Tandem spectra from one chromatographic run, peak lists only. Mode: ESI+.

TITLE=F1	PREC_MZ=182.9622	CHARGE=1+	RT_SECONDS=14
MZ	abundance
84.9598	6
113.9636	10
116.9883	8
134.9987	100
135.9998	12
141.9584	3
144.9833	11
153.0095	58
154.0101	4
154.9073	9
162.9937	98
163.9943	12
169.8946	9
172.9776	16

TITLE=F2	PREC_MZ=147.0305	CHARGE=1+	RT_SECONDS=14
MZ	abundance
82.0138	8
86.9927	14
88.9526	30
100.0242	37
101.0250	11
102.0219	9
105.0032	28
106.0039	8
110.0086	15
118.0348	22
128.0191	100
129.0201	40
130.0165	26
147.0318	10

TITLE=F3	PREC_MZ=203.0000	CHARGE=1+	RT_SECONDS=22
MZ	abundance
57.9581	5
82.0138	21
84.9596	19
85.0181	6
100.0243	100
118.0349	47
119.0359	5
138.9854	6
147.9918	34
156.9963	25
179.9807	82
188.1642	5
192.9105	12
197.9913	89

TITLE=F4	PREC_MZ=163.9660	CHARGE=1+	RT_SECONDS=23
MZ	abundance
55.9349	5
82.0139	20
84.9597	16
90.9035	4
90.9475	4
100.0243	100
118.0348	36
118.9672	4
123.0401	5
128.9507	24
140.9720	4
141.9697	7
146.9613	17
158.9370	7

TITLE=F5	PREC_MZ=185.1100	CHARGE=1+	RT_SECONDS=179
MZ	abundance
84.9597	100
102.9703	21
120.9645	7
120.9807	3
125.9862	10
134.0122	2
143.9964	17
162.0070	13
163.0027	2

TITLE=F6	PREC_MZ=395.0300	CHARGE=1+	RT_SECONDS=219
MZ	abundance
57.9520	5
91.9098	7
110.1490	7
355.0478	25
367.0383	87
385.0495	100

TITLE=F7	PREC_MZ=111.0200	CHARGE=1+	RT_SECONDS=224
MZ	abundance
56.9652	3
70.9421	17
70.9582	13
77.9990	10
87.0041	100
88.0043	51
88.9524	6
88.9685	4
89.0020	9
96.0094	10
97.0096	36
98.0074	5

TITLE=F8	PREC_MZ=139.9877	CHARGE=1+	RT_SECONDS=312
MZ	abundance
56.9652	21
57.9352	17
72.9373	3
74.0966	30
98.9612	8
114.0890	3
116.9719	100
139.9881	6

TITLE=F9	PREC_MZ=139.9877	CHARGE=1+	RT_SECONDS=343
MZ	abundance
56.9653	15
57.9353	16
74.0967	23
98.9613	9
116.9719	100
139.9880	6

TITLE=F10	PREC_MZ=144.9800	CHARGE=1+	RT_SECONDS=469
MZ	abundance
62.9294	18
103.9555	12
121.9660	100
144.9820	6

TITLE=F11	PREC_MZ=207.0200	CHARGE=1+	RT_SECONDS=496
MZ	abundance
115.9641	100
116.9718	4
133.9746	33
156.9907	5
165.9910	7
184.0015	12

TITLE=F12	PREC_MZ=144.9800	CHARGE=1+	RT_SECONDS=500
MZ	abundance
62.9294	19
103.9555	12
121.9661	100
144.9821	6

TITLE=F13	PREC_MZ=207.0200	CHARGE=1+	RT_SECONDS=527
MZ	abundance
115.9641	100
116.9725	4
133.9746	34
156.9910	5
165.9909	8
184.0016	14

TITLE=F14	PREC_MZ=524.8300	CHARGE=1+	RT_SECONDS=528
MZ	abundance
52.9772	6
57.9359	7
67.9754	7
80.0797	7
87.9311	7
89.8901	7
147.1375	7
181.9734	7
184.8888	100
192.2020	8
210.8695	8
252.8763	84
320.8643	37
509.9456	10

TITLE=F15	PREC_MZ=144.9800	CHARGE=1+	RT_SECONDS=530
MZ	abundance
62.9294	19
103.9555	13
121.9661	100
144.9821	6

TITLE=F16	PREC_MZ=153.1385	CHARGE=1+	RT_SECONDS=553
MZ	abundance
79.9969	1
88.0043	9
89.0020	24
90.0008	2
98.0072	11
100.0141	5
101.0113	5
110.0705	1
112.0180	3
117.9594	6
135.9701	3
140.9308	1
153.1386	100

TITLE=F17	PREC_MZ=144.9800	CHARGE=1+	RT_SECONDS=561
MZ	abundance
62.9294	18
103.9554	14
121.9660	100
144.9820	5

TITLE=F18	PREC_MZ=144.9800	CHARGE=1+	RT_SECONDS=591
MZ	abundance
62.9294	20
103.9555	13
121.9660	100
144.9820	6

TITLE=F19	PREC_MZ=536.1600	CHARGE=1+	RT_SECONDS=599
MZ	abundance
73.0470	11
91.0574	27
149.0449	18
167.0554	46
195.9705	13
225.0435	7
239.0941	11
263.9578	12
281.0506	11
283.0301	7
299.0612	100
300.0621	9
344.9784	14
415.0374	9

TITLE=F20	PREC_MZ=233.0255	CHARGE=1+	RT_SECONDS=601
MZ	abundance
60.8940	6
87.9770	54
104.0083	100
105.0036	13
123.0625	6
147.0141	13
185.8892	6
187.0577	6
187.9995	7

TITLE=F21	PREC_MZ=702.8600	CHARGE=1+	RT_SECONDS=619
MZ	abundance
50.9544	5
57.9764	4
80.0023	5
87.9767	6
90.9767	42
117.8913	5
158.9639	60
173.9656	5
199.8350	6
226.9516	100
234.1491	6
362.9273	13
502.2224	6
580.7131	7

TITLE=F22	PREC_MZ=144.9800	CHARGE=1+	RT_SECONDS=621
MZ	abundance
62.9294	19
103.9555	13
121.9660	100
144.9820	6

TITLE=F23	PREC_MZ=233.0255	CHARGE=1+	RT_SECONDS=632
MZ	abundance
53.0442	6
56.0032	5
87.9772	68
104.0081	100
105.0031	7
144.0227	6
147.0140	28
220.1329	8

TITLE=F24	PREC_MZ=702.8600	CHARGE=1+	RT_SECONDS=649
MZ	abundance
70.0891	5
89.9691	5
90.9765	53
119.0148	6
158.9643	66
197.8504	6
203.1032	7
226.9518	100
446.3049	6

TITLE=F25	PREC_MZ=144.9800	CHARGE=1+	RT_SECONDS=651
MZ	abundance
62.9294	17
103.9555	12
121.9661	100
144.9821	6

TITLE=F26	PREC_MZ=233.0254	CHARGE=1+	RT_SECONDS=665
MZ	abundance
87.9769	50
89.0140	5
104.0083	100
144.8291	5
147.0137	25
201.2550	7
217.1872	7

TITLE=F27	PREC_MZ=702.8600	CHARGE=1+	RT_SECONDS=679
MZ	abundance
79.9432	6
90.9767	43
158.9643	45
179.8907	8
226.9513	100
362.9274	10
443.4666	6

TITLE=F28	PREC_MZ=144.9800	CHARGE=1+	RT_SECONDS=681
MZ	abundance
62.9294	19
103.9555	13
121.9660	100
144.9820	6

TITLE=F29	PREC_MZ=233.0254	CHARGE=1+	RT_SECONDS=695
MZ	abundance
65.9040	5
87.9771	53
104.0082	100
105.0034	14
128.8382	6
147.0141	23
185.0382	7
229.8388	7

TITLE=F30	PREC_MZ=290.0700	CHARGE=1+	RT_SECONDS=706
MZ	abundance
90.9767	45
124.0873	29
125.9973	9
148.0861	5
151.1231	5
163.0179	9
166.0975	39
166.9700	6
167.1004	5
221.9218	4
231.1244	5
249.9140	5
265.0426	18
267.0584	100

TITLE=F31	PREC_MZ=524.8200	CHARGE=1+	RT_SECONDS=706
MZ	abundance
64.9780	3
184.8888	100
185.8895	4
202.9027	2
239.0131	3
252.8761	61
253.8772	5
320.8646	28
340.7720	3
362.9822	3
376.2338	3
415.6977	3
515.7370	3

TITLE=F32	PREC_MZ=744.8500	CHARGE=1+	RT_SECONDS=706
MZ	abundance
64.9777	55
90.9767	6
158.9638	4
200.9520	100
226.9522	7
336.9272	22
404.9150	5

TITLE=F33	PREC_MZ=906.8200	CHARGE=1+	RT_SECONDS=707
MZ	abundance
90.9766	42
158.9640	56
226.9513	100
227.9575	2
294.9380	3
362.9263	15
430.9136	9

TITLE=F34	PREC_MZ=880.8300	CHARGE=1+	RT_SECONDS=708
MZ	abundance
64.9778	42
74.9466	2
90.9768	10
158.9643	7
200.9521	100
226.9518	9
336.9263	21
472.9012	2
605.7780	2

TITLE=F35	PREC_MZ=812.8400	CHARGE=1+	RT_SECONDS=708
MZ	abundance
64.9778	55
90.9767	11
136.1114	2
158.9642	10
178.1796	2
200.9521	100
226.9515	8
336.9265	27
404.9143	2
472.9025	3

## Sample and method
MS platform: Q Exactive
Run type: blank
Project: ONR Primary - Rat - fecal
